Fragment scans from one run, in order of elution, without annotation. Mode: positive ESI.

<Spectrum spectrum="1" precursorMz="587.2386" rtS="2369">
<MZ>211.1954 212.2169 213.1672 340.1284 341.0992 342.0951 545.4099 568.0030 568.6443 570.1336 571.1447 579.0253</MZ>
<y>0.14 0.06 0.02 0.03 0.03 0.10 0.02 0.03 0.02 1.00 0.02 0.02</y>
</Spectrum>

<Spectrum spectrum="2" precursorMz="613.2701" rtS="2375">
<MZ>295.0807 354.9005 357.0719 357.9991 528.3365 529.1633 550.6028 553.1558 555.4376 562.5622 568.3451 577.1058 595.3420 596.4146</MZ>
<y>0.14 0.14 0.21 0.28 0.22 0.14 0.14 0.17 0.35 0.13 0.26 0.17 1.00 0.80</y>
</Spectrum>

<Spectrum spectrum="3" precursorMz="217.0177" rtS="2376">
<MZ>83.0680 114.1153 119.0333 130.1045 131.1020 155.0305 157.1299 158.0373 160.1454 161.2044 171.1871 173.1089 175.9602 199.1346</MZ>
<y>0.07 0.07 0.17 0.07 0.05 0.77 0.79 0.05 0.05 0.13 0.16 0.77 0.08 1.00</y>
</Spectrum>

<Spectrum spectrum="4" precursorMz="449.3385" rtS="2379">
<MZ>136.9491 291.1028 337.2970 363.1422 365.1158 377.3822 389.7219 391.3698 393.1092 394.0477 413.5072 431.3909 432.2776 433.2605</MZ>
<y>0.08 0.09 0.09 0.12 0.08 0.07 0.22 0.13 0.52 0.12 0.13 1.00 0.26 0.09</y>
</Spectrum>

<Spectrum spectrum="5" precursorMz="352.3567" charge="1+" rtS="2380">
<MZ>163.0683 170.1113 184.1236 198.2201 212.2024 225.9745 240.2055 254.2471 268.2621 282.3044 296.3013 310.2622 317.2834 335.3409</MZ>
<y>0.04 0.04 0.07 0.07 0.10 0.04 0.13 0.05 0.06 0.04 0.06 0.04 0.37 1.00</y>
</Spectrum>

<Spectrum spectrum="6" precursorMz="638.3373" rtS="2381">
<MZ>247.2366 327.3542 372.0398 380.8251 388.8936 419.3505 519.0093 526.1846 581.2479 582.2452</MZ>
<y>0.05 0.05 0.05 0.06 0.06 0.05 0.06 0.17 0.12 1.00</y>
</Spectrum>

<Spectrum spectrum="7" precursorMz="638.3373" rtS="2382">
<MZ>356.3997 493.3031 498.5818 526.4655 553.0193 578.4893 581.3533 582.3174 595.3147 603.5040 620.5009 621.4991 625.2954 629.8123</MZ>
<y>0.04 0.06 0.02 0.05 0.02 0.06 0.19 1.00 0.03 0.04 0.11 0.12 0.04 0.12</y>
</Spectrum>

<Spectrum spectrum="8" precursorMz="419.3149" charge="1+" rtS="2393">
<MZ>70.9932 85.0325 113.0060 126.9934 141.1229 148.9421 261.0779 275.0259 289.0754 293.1095 401.3848</MZ>
<y>0.06 0.15 0.02 0.57 0.03 0.14 0.06 1.00 0.07 0.35 0.03</y>
</Spectrum>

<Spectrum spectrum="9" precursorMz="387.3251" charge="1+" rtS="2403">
<MZ>121.9799 173.1495 189.1639 201.0737 202.1528 217.2171 219.1757 243.2389 327.3060 329.1929 331.2935 352.3081 369.2259 370.3686</MZ>
<y>0.07 0.11 0.03 1.00 0.10 0.04 0.10 0.07 0.04 0.05 0.05 0.23 0.19 0.35</y>
</Spectrum>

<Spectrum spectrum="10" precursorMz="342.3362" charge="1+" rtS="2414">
<MZ>180.1083 196.1294 232.2511 246.8894 255.1409 257.2640 273.1403 274.7060 312.3669 314.3904 324.3841 325.3045 326.1624 327.0031</MZ>
<y>0.03 0.04 0.03 0.06 0.07 0.06 0.03 0.04 0.04 0.07 0.49 1.00 0.03 0.03</y>
</Spectrum>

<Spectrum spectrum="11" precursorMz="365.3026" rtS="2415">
<MZ>123.0082 195.1588 211.1201 300.3705 305.2512 307.2119 308.1684 323.1336 329.1641 330.2256 333.2424 347.3764 348.3368 349.3979</MZ>
<y>0.13 0.14 0.17 0.13 0.18 0.14 0.15 0.12 0.26 0.26 0.14 1.00 0.82 0.16</y>
</Spectrum>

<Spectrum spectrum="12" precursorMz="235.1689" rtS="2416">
<MZ>135.0780 157.0320 161.0026 174.0501 175.1912 177.1557 179.1495 180.1161 189.2324 193.0140 194.0521 207.0896 217.1948 219.1623</MZ>
<y>0.13 0.11 0.11 0.07 0.19 0.11 0.70 0.08 0.22 0.85 0.08 0.15 1.00 0.07</y>
</Spectrum>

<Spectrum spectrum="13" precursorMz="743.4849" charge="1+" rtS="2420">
<MZ>120.9659 184.0728 195.0026 285.2421 311.2580 313.2732 333.2404 335.2594 339.2890 361.2716 405.2007 431.2164 433.2319 459.2474</MZ>
<y>0.82 0.10 0.13 0.68 1.00 0.93 0.11 0.06 0.74 0.06 0.56 0.65 0.57 0.55</y>
</Spectrum>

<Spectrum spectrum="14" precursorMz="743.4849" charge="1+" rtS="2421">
<MZ>285.2955 311.2531 313.3351 405.1666 431.1913 433.2285 459.2331 602.4775 645.6490 659.0583 683.4213 684.6335 725.4916 726.4736</MZ>
<y>0.05 0.05 0.06 0.42 1.00 0.71 0.64 0.03 0.02 0.03 0.06 0.07 0.13 0.03</y>
</Spectrum>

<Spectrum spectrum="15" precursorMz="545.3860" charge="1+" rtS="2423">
<MZ>447.3132 460.1304 461.2187 463.3570 471.3813 485.4857 487.2969 489.3418 500.4759 501.3159 502.2935 503.3886 527.3856 528.3768</MZ>
<y>0.15 0.15 0.12 0.18 0.23 0.15 0.18 0.18 0.13 0.12 0.13 0.26 1.00 0.39</y>
</Spectrum>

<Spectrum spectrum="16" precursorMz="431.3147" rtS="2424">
<MZ>98.9839 125.1323 128.9528 149.0233 208.9531 210.9501 259.9169 311.2582 319.1454 343.0132 361.0290 366.1400 375.2077</MZ>
<y>0.45 0.06 0.04 0.15 0.23 0.10 0.02 0.03 0.10 0.05 0.05 0.02 1.00</y>
</Spectrum>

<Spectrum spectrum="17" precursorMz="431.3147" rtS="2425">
<MZ>125.0592 141.0535 210.9364 273.1955 289.2527 307.2751 311.3795 318.9840 320.9344 343.1090 375.2580 376.3389 413.4657 414.4067</MZ>
<y>0.16 0.10 0.02 0.06 0.18 0.12 0.03 0.11 0.22 0.03 1.00 0.05 0.12 0.04</y>
</Spectrum>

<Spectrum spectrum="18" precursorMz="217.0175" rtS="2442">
<MZ>111.0432 119.0341 129.9617 135.1173 145.8862 147.0985 155.0060 157.1263 158.0873 161.1188 169.1146 173.0658 174.8985 199.1119</MZ>
<y>0.04 0.03 0.06 0.05 0.03 0.03 0.56 0.40 0.06 0.04 0.03 0.63 0.08 1.00</y>
</Spectrum>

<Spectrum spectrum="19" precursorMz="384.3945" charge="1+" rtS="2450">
<MZ>102.9898 131.0130 132.9908 143.1125 147.0747 169.0549 175.0540 323.3017 324.3500 337.3063 343.2502 356.3940 366.2464 367.2742</MZ>
<y>0.10 0.06 0.07 0.07 0.06 0.09 0.10 1.00 0.10 0.13 0.07 0.08 0.59 0.43</y>
</Spectrum>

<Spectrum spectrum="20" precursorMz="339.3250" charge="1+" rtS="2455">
<MZ>95.0851 97.1008 109.1009 111.1166 121.1010 123.1166 125.1323 135.1167 137.1323 151.1479 249.2574 267.2679 285.2786 339.3230</MZ>
<y>0.81 0.49 0.63 0.30 0.07 0.41 0.07 0.07 0.21 0.09 0.12 0.53 0.64 1.00</y>
</Spectrum>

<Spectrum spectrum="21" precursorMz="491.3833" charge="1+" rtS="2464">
<MZ>200.1328 239.3003 270.2806 297.3599 345.2573 403.3860 406.1202 419.3878 431.2882 447.4413 455.5397 473.4889 474.5305 483.4834</MZ>
<y>0.05 0.11 0.08 0.06 0.06 0.05 0.08 0.16 0.22 0.04 0.08 1.00 0.06 0.07</y>
</Spectrum>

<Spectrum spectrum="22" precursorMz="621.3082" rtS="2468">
<MZ>215.1080 241.1815 271.1447 279.1907 335.2235 433.2032 453.5349 509.2664 563.4325 564.2491 565.2801 566.3734 603.3676 621.3172</MZ>
<y>0.03 0.11 0.13 0.05 0.19 0.06 0.04 0.38 0.03 0.04 1.00 0.03 0.06 0.61</y>
</Spectrum>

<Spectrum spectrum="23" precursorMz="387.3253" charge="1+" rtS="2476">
<MZ>135.0845 149.0641 173.1442 191.1285 201.1131 217.1861 219.2193 243.2036 255.1370 271.2813 329.3202 369.3524 370.3054 371.3060</MZ>
<y>0.11 0.10 0.19 0.06 1.00 0.15 0.10 0.12 0.07 0.06 0.07 0.52 0.15 0.10</y>
</Spectrum>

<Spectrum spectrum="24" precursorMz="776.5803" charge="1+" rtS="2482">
<MZ>183.9893 184.8676 392.4410 577.6566 591.7157 614.6641 716.5988 717.7614 741.4352 746.0967 758.6492 759.8022 762.4941</MZ>
<y>1.00 0.03 0.05 0.14 0.38 0.03 0.03 0.03 0.02 0.03 0.74 0.04 0.04</y>
</Spectrum>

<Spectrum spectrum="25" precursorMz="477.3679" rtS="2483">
<MZ>291.2802 361.3748 369.9386 392.2448 417.3297 418.3398 419.4501 432.3485 433.2773 441.4282 449.4352 459.4821 460.4260 461.4401</MZ>
<y>0.06 0.06 0.06 0.10 0.15 0.08 0.10 0.12 0.07 0.09 0.09 1.00 0.30 0.08</y>
</Spectrum>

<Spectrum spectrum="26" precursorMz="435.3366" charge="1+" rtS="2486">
<MZ>85.0393 127.0795 128.0588 142.0575 171.0208 276.0925 277.1869 291.1230 295.0845 309.2984 323.0177 377.3367 417.4334 418.4497</MZ>
<y>0.21 0.36 0.30 0.24 0.28 0.32 0.35 0.30 0.20 0.26 0.26 0.21 1.00 0.23</y>
</Spectrum>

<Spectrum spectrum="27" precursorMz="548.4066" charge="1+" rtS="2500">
<MZ>394.4604 395.4238 505.4898 530.5016 531.5067</MZ>
<y>0.37 0.03 0.03 1.00 0.13</y>
</Spectrum>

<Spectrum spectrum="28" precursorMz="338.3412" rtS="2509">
<MZ>109.1497 123.1501 135.0545 149.0794 198.2214 240.1610 247.2568 254.1561 268.3122 282.3405 303.2810 320.3564 321.3588 338.3438</MZ>
<y>0.02 0.01 0.03 0.02 0.02 0.02 0.03 0.03 0.02 0.02 0.05 0.03 0.12 1.00</y>
</Spectrum>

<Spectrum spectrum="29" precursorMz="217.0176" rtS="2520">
<MZ>83.0346 99.9491 111.0270 115.0648 119.0203 128.9934 147.1333 155.0576 157.0290 160.0194 172.9846 175.9033 199.0190 199.9127</MZ>
<y>0.04 0.06 0.08 0.19 0.04 0.17 0.16 0.73 0.72 0.05 0.66 0.05 1.00 0.25</y>
</Spectrum>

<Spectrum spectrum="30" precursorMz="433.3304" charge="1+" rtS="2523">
<MZ>85.0179 99.1120 127.0074 141.0321 148.9458 275.0740 287.1844 289.0653 293.1825 307.1394 320.9582 323.0484 415.4348</MZ>
<y>0.40 0.19 0.74 0.88 0.09 0.82 0.02 1.00 0.39 0.34 0.04 0.02 0.02</y>
</Spectrum>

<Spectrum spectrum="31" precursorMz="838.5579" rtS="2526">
<MZ>221.2272 437.3666 509.2278 620.3571 651.0635 653.6780 656.5106 682.6911 751.7525 753.7896 779.6785 795.4323 820.5316 838.5675</MZ>
<y>0.12 0.29 0.25 0.11 0.14 1.00 0.15 0.10 0.17 0.18 0.85 0.10 0.11 0.81</y>
</Spectrum>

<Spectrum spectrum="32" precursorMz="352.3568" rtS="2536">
<MZ>142.0586 156.0726 184.1653 198.2263 212.1819 240.2392 254.2314 268.3381 282.3171 296.3634 317.3676 334.3749 335.3593 336.3538</MZ>
<y>0.02 0.02 0.03 0.02 0.04 0.05 0.05 0.05 0.06 0.03 0.45 0.07 1.00 0.03</y>
</Spectrum>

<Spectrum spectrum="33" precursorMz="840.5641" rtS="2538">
<MZ>208.0697 463.3585 485.2969 489.3038 511.2478 655.6497 739.4260 753.6295 755.6144 766.6559 781.7247 782.7826 822.7216 823.6708</MZ>
<y>0.22 0.27 0.82 0.11 0.30 1.00 0.15 0.22 0.43 0.17 0.31 0.58 0.21 0.25</y>
</Spectrum>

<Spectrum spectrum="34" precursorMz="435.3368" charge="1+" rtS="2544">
<MZ>84.9968 99.0834 127.1339 128.0547 141.1202 142.1535 276.1201 277.1054 289.1882 290.1878 291.1463 377.4650 417.4120 418.4460</MZ>
<y>0.47 0.24 0.94 0.53 1.00 0.58 0.57 0.86 0.33 0.61 0.85 0.25 0.57 0.21</y>
</Spectrum>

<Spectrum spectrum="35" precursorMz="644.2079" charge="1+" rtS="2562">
<MZ>371.2018 373.2478 447.1341 497.5322 584.4318 586.4701 587.3506 594.4266 595.2632 609.4290 625.6953 626.6453 627.5540 636.0989</MZ>
<y>0.18 0.29 0.20 0.13 0.23 0.24 0.14 0.40 1.00 0.15 0.29 0.35 0.24 0.36</y>
</Spectrum>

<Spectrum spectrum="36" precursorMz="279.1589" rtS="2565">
<MZ>109.1220 148.9731 167.0491 187.2141 205.0509 219.1884 221.2645 237.0198 243.2075 244.2738 245.2336 261.3181 262.3033 279.1606</MZ>
<y>0.03 0.26 0.12 0.04 0.53 0.08 0.08 0.05 0.04 0.11 0.04 0.37 0.21 1.00</y>
</Spectrum>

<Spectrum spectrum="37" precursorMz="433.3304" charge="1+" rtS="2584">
<MZ>85.0605 99.0606 127.0366 141.0532 148.9544 275.0761 289.1198 293.1704 307.2024 321.0221 322.9931</MZ>
<y>0.33 0.15 0.56 0.71 0.12 1.00 0.99 0.23 0.25 0.04 0.02</y>
</Spectrum>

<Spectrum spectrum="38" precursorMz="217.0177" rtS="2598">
<MZ>111.1020 129.0043 129.9899 147.1442 155.0418 156.9577 157.9573 159.0378 160.0273 173.0310 175.0284 175.8575 189.2166 199.0757</MZ>
<y>0.08 0.08 0.08 0.11 0.76 0.78 0.13 0.07 0.07 0.51 0.06 0.06 0.06 1.00</y>
</Spectrum>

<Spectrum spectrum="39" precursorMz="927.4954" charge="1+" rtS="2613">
<MZ>286.9295 287.8849 663.5469 667.5015 671.3917 685.6472 842.5346 909.7955 927.5067</MZ>
<y>1.00 0.02 0.15 0.03 0.05 0.02 0.06 0.04 0.52</y>
</Spectrum>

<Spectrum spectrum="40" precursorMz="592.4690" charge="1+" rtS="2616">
<MZ>184.0798 314.3376 479.2686 503.8024 507.4514 531.3387 532.4387 533.3749 534.5358 535.4398 557.3751 566.1958 574.5693 575.4720</MZ>
<y>0.12 0.11 0.12 0.12 0.15 0.22 0.20 0.21 0.36 0.25 0.25 0.23 1.00 0.47</y>
</Spectrum>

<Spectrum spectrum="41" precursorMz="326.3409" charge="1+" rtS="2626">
<MZ>158.0175 175.0268 197.1499 250.9655 266.1831 267.1720 281.2335 283.0995 284.1863 290.3362 308.3508 309.2508 309.9591 316.9309</MZ>
<y>0.05 0.10 0.07 1.00 0.16 0.15 0.08 0.08 0.15 0.06 0.44 0.31 0.06 0.06</y>
</Spectrum>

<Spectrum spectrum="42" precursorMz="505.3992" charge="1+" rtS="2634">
<MZ>123.0075 392.7237 407.4797 418.3309 429.4548 445.3885 447.3619 449.3859 459.4978 469.5267 487.3558 488.3616 496.7855 497.4850</MZ>
<y>0.08 0.09 0.09 0.08 0.08 0.30 0.24 0.08 0.09 0.12 1.00 0.52 0.44 0.09</y>
</Spectrum>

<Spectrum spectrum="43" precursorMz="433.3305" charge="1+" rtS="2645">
<MZ>85.0272 99.0351 127.0389 141.0242 148.9535 273.7179 275.0810 289.0869 293.1717 307.1353 320.9897 322.9352 415.3683</MZ>
<y>0.26 0.09 0.43 0.55 0.20 0.02 0.95 1.00 0.12 0.13 0.02 0.03 0.03</y>
</Spectrum>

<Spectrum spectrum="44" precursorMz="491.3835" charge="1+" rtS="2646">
<MZ>123.1234 155.0418 388.4610 394.4192 431.4514 433.4295 435.3589 446.3415 447.4710 449.3248 455.4370 473.4678 474.4578 482.9928</MZ>
<y>0.06 0.21 0.04 0.07 0.20 0.15 0.07 0.41 0.05 0.08 0.06 1.00 0.17 0.28</y>
</Spectrum>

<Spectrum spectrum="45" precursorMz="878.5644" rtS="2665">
<MZ>286.9249 512.1543 597.1801 605.6407 615.7040 637.5203 758.4795 788.6084 791.5714 815.4545 818.6614 819.7713 860.7108 861.4647</MZ>
<y>1.00 0.12 0.06 0.07 0.09 0.07 0.07 0.07 0.13 0.06 0.10 0.19 0.10 0.10</y>
</Spectrum>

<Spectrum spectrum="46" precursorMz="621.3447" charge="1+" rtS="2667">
<MZ>161.0958 223.0513 225.0672 229.0987 239.0829 271.2047 279.1139 281.1294 337.1921 415.1791 433.1521 453.1197 509.1850 621.3491</MZ>
<y>0.14 0.22 0.50 0.45 0.52 0.15 0.16 0.13 0.22 0.76 0.15 0.14 0.13 1.00</y>
</Spectrum>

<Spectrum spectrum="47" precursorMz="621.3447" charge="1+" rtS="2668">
<MZ>225.1180 229.0020 239.0964 241.2460 271.1736 335.2333 337.2465 351.0916 415.1937 416.2520 509.2808 565.2849 566.3817 603.6730</MZ>
<y>0.10 0.07 0.13 0.07 0.17 0.18 0.13 0.06 0.60 0.15 0.32 1.00 0.06 0.08</y>
</Spectrum>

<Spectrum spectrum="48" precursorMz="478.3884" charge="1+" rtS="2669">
<MZ>140.0647 432.1959 433.3516 460.4800 461.4588</MZ>
<y>0.02 0.03 1.00 0.09 0.08</y>
</Spectrum>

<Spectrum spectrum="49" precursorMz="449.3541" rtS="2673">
<MZ>85.0363 86.0140 99.0763 141.0139 142.0283 143.1193 289.3145 290.2686 291.1632 307.2082 308.1699 309.1650 431.3469 449.3503</MZ>
<y>0.25 0.20 0.18 0.75 0.46 0.11 0.21 0.48 0.44 0.17 0.96 1.00 0.60 0.87</y>
</Spectrum>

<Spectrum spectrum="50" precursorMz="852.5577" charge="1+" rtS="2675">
<MZ>287.0981 406.6594 451.3012 509.4081 634.5470 635.4998 653.6710 751.5596 765.5005 767.6154 792.6675 793.7840 794.9222 834.7222</MZ>
<y>0.18 0.18 0.21 0.23 0.19 0.16 0.23 0.18 0.48 0.34 0.31 1.00 0.19 0.91</y>
</Spectrum>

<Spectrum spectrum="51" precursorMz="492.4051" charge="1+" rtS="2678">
<MZ>447.4289 448.3657 475.4925 476.4029</MZ>
<y>0.14 1.00 0.11 0.03</y>
</Spectrum>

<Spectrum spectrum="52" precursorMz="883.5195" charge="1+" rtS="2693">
<MZ>203.0527 265.0081 283.0188 284.0222 285.0231 313.2735 314.2765 600.5064 601.5099 621.4822 622.4916 623.4904 883.5204</MZ>
<y>0.02 0.04 1.00 0.29 0.20 0.05 0.05 0.04 0.10 0.03 0.04 0.15 0.02</y>
</Spectrum>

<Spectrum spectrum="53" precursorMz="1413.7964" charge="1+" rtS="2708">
<MZ>388.1208 550.1734 551.1771 552.1882 696.2310 697.2344 739.5515 900.6002 901.6036 1250.7404 1265.7397 1266.7362 1267.7365 1413.7943</MZ>
<y>0.08 0.15 0.07 0.10 0.20 0.16 0.09 0.10 0.22 0.09 0.08 0.76 0.31 1.00</y>
</Spectrum>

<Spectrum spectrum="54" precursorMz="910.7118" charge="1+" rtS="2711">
<MZ>283.0462 284.0283 285.0402 475.3498 627.8132 647.6562 648.7181 649.6860 650.6974 651.6680 711.7452 852.6319 892.5962 893.6190</MZ>
<y>0.25 0.14 0.13 0.10 0.20 0.11 0.39 0.72 1.00 0.17 0.10 0.17 0.27 0.12</y>
</Spectrum>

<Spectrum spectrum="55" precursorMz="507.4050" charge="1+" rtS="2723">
<MZ>95.0856 98.9920 109.0973 187.9968 194.1608 243.0158 338.7508 368.1566 489.4625</MZ>
<y>0.97 0.74 0.99 0.75 0.74 1.00 0.69 0.68 0.82</y>
</Spectrum>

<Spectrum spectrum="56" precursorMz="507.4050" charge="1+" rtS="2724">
<MZ>239.1266 253.1895 433.3257 435.3940 447.3264 448.4212 449.3727 450.2676 463.3262 465.4162 471.5070 489.4810 490.5209 498.9619</MZ>
<y>0.04 0.08 0.04 0.04 0.16 0.19 0.06 0.04 0.05 0.04 0.04 1.00 0.15 0.05</y>
</Spectrum>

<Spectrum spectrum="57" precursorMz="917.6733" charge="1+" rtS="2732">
<MZ>469.3718 470.3823 471.3858</MZ>
<y>0.52 1.00 0.54</y>
</Spectrum>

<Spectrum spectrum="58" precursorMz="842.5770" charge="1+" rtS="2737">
<MZ>184.0340 262.2051 463.4025 500.5235 518.5931 643.6163 657.6479 680.6405 741.6523 755.5982 768.5194 782.9507 824.4737 825.4857</MZ>
<y>0.15 0.66 0.16 0.55 1.00 0.12 0.12 0.56 0.10 0.21 0.12 0.36 0.15 0.17</y>
</Spectrum>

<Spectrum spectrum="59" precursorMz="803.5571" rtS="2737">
<MZ>184.0733 219.1741 220.1775 221.1807</MZ>
<y>0.16 1.00 0.76 0.17</y>
</Spectrum>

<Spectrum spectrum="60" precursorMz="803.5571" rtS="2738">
<MZ>203.0856 204.0953 219.1114 220.1198 221.1002 561.3517 562.2659 729.6296 730.4616 785.3259 786.5077</MZ>
<y>0.06 0.04 1.00 0.79 0.19 0.04 0.02 0.04 0.11 0.14 0.58</y>
</Spectrum>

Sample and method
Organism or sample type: Homo sapiens
Acquired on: LTQ Orbitrap Velos
Method: lipidomics, positive mode
Material: Calu-3 2B4 cells
Time: 7 hours
Treatment: MERS-CoV delta4b mutant infection
Project: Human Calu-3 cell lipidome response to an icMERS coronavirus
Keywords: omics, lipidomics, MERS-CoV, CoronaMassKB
